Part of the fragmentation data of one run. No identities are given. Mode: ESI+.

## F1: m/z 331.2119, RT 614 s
95.047:7 97.103:42 105.036:24 107.085:14 121.029:7 125.095:39 126.100:12 133.093:8 135.117:6 149.060:100 149.095:10 150.065:7 153.092:20 163.113:9 171.105:8 189.111:11 240.270:9 259.169:6

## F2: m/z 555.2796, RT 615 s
135.120:7 159.113:7 173.133:11 201.092:7 233.189:19 255.165:8 261.111:8 279.159:7 291.193:11 315.191:12 375.210:32 435.236:45 436.234:8 495.260:54 496.264:18 553.272:8 553.331:18 555.281:100

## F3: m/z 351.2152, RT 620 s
97.100:7 134.075:7 139.082:11 151.079:15 168.103:11 181.084:12 193.138:6 207.112:9 230.117:8 234.115:7 235.126:7 247.013:7 263.137:7 275.162:7 317.184:7 317.696:8 349.197:20 351.213:100

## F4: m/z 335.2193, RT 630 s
109.042:8 109.100:10 111.122:7 141.060:7 141.090:7 149.057:9 150.058:12 167.070:8 192.967:8 193.057:9 204.133:7 218.149:6 225.063:7 228.018:7 247.071:7 268.153:6 333.203:22 335.218:100

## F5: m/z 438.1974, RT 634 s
97.107:7 105.032:6 107.085:10 125.086:5 149.060:5 153.104:5 159.019:5 163.041:6 176.116:5 193.121:5 203.088:5 204.005:5 215.146:5 227.144:6 303.123:8 369.256:5 435.283:10 438.201:100

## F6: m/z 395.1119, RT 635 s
97.067:5 119.094:5 135.083:5 155.111:4 163.113:10 189.126:5 208.146:6 209.112:8 227.143:5 232.121:9 243.130:6 271.011:5 274.175:5 310.208:5 322.314:5 375.248:5 393.226:14 395.113:100

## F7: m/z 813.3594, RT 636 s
109.103:9 119.087:7 151.116:7 251.178:13 252.189:8 311.200:16 329.170:7 395.109:16 397.229:11 437.190:37 693.325:17 751.347:12 753.348:43 754.359:16 809.429:7 811.362:16 811.443:7 813.369:100

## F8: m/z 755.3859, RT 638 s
209.117:4 365.230:4 395.248:4 397.213:5 437.193:29 438.199:9 439.201:5 515.311:4 575.310:8 635.345:22 636.346:4 693.335:5 695.359:31 696.369:12 697.363:4 753.364:15 753.460:5 755.384:100

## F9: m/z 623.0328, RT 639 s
269.935:6 287.949:5 291.938:6 321.201:5 331.953:9 351.958:7 393.970:18 395.964:4 413.980:11 415.970:8 455.986:16 475.990:17 477.989:35 540.005:77 541.008:8 558.017:24 621.368:4 623.032:100

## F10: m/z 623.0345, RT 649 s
269.936:4 287.946:5 289.943:7 331.954:9 351.957:6 353.956:5 354.936:5 393.971:17 413.976:13 415.973:14 455.988:20 457.989:5 475.993:18 477.989:30 540.005:99 541.006:10 558.016:32 623.033:100

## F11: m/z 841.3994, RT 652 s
117.070:6 145.101:7 197.121:6 260.241:8 337.102:11 339.238:8 381.127:8 399.250:8 525.329:11 601.337:8 661.359:7 721.366:19 722.387:9 781.365:33 782.383:10 839.406:16 839.463:8 841.410:100

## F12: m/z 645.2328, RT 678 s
149.061:2 150.063:1 163.075:1 261.112:1 277.104:31 278.108:4 365.137:2 409.124:1 425.120:31 426.122:6 427.126:1 465.148:1 523.194:11 524.198:4 645.230:100

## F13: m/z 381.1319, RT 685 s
111.043:2 117.089:2 121.066:2 135.125:2 140.129:2 150.050:2 155.130:2 178.088:2 179.188:2 234.115:2 237.107:2 249.108:2 257.116:2 321.235:3 336.224:4 379.153:17 379.245:8 381.132:100

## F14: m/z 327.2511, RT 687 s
94.960:7 109.106:13 119.014:8 121.064:6 147.051:6 147.118:7 179.173:6 186.218:5 211.092:6 237.093:6 252.162:5 279.140:8 295.317:6 298.180:5 307.267:7 310.309:12 325.211:15 327.250:100

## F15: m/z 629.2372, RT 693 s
105.033:1 163.076:3 164.080:1 189.014:1 243.102:1 261.110:28 262.112:3 287.088:1 337.100:1 409.125:22 410.129:7 411.130:1 449.158:1 507.201:11 508.201:2 509.207:1 627.388:1 629.236:100

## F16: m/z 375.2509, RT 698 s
97.105:2 105.035:9 133.099:2 148.965:2 149.059:62 149.102:2 149.131:2 150.061:4 175.148:3 191.084:2 207.153:3 232.157:2 233.140:3 309.245:2 326.292:7 343.227:2 373.188:2 375.249:100

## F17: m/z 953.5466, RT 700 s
133.101:2 203.184:2 512.425:2 572.437:2 653.436:1 771.460:1 774.470:1 833.502:7 834.506:3 891.508:4 892.512:4 893.521:12 894.527:7 895.514:3 949.514:2 950.520:1 951.532:24 953.545:100

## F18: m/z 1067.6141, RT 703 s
131.087:2 133.103:2 529.434:1 565.451:1 947.590:3 948.561:2 953.543:1 1004.569:1 1005.587:3 1006.576:2 1007.586:9 1007.656:1 1008.588:7 1009.589:3 1063.598:4 1064.596:5 1065.595:32 1067.612:100

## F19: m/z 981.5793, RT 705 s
167.058:2 239.095:7 299.064:8 355.075:3 359.031:5 429.093:6 799.504:2 801.504:4 861.549:6 919.537:6 920.558:3 921.554:17 922.555:8 924.536:2 977.536:5 978.548:5 979.560:34 981.572:100

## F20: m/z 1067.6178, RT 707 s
133.101:2 271.249:2 505.442:2 886.532:2 887.558:2 947.565:4 948.565:2 1003.555:2 1005.560:3 1006.572:2 1007.591:10 1008.590:6 1009.613:2 1063.577:3 1064.576:5 1065.497:2 1065.594:37 1067.611:100

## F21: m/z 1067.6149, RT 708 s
121.103:2 171.113:2 191.180:2 565.457:2 625.475:2 659.283:2 866.565:2 947.573:3 1005.576:6 1006.573:2 1007.597:10 1008.578:8 1009.601:3 1010.590:2 1063.570:3 1064.576:4 1065.589:27 1067.612:100

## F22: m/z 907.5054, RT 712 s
119.086:2 123.117:2 161.134:3 195.097:2 381.126:5 381.292:2 465.372:2 467.393:3 727.438:2 787.462:6 788.492:2 847.493:15 848.487:11 849.501:7 903.541:3 904.555:2 905.491:4 907.505:100

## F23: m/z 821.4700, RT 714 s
443.375:2 501.389:3 521.361:2 581.372:3 638.599:3 641.395:4 642.406:4 701.423:13 702.421:4 703.457:4 705.451:3 761.441:19 762.448:15 763.466:8 764.448:3 819.504:3 819.585:6 821.464:100

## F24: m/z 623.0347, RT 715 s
337.103:11 415.967:5 441.293:5 455.979:4 475.994:8 477.988:17 501.316:10 503.332:4 540.005:45 541.008:5 558.014:13 561.337:18 562.339:8 563.353:7 619.433:14 620.440:19 621.359:77 623.032:100

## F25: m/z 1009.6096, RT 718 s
101.057:3 161.128:2 507.458:2 568.476:4 830.543:3 887.546:4 889.563:6 890.573:6 946.562:3 947.567:7 948.581:4 949.579:15 950.585:9 951.587:2 1005.577:4 1006.579:5 1007.591:40 1009.607:100

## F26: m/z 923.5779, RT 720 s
481.429:3 683.477:2 741.502:3 743.500:6 744.510:2 801.508:3 802.512:3 803.530:9 804.522:6 861.532:9 862.523:6 863.550:18 864.555:11 865.555:4 919.534:9 920.536:8 921.549:42 923.567:100

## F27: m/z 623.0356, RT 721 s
289.940:9 331.954:11 393.972:12 413.976:14 455.988:15 475.994:17 477.987:27 501.315:13 540.007:72 541.008:9 558.015:22 561.341:22 562.343:12 563.360:11 619.437:9 620.434:11 621.362:47 623.032:100

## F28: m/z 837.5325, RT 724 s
456.417:3 655.459:3 657.458:6 658.486:3 715.475:5 716.478:4 717.494:10 718.486:4 774.480:4 775.495:15 776.498:10 777.505:22 778.510:12 779.510:3 833.499:4 834.499:7 835.514:41 837.529:100

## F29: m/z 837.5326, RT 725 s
135.117:2 597.452:2 655.461:4 657.456:5 715.473:8 716.483:4 717.487:10 718.498:5 774.479:2 775.496:19 776.508:4 777.511:21 778.516:10 779.510:3 833.505:7 834.507:5 835.514:38 837.530:100

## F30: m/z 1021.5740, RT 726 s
135.117:3 137.129:3 191.104:2 299.062:3 367.344:4 580.463:3 700.491:2 842.508:2 901.511:4 902.539:3 961.554:12 962.559:8 963.558:9 963.628:4 964.589:4 1018.594:3 1019.633:2 1021.571:100

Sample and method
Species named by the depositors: Colostethus panamansis
Mass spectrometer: maXis
Extract: ethyl acetate
Setting: dorsal skin
Medium: R2A broth
Project: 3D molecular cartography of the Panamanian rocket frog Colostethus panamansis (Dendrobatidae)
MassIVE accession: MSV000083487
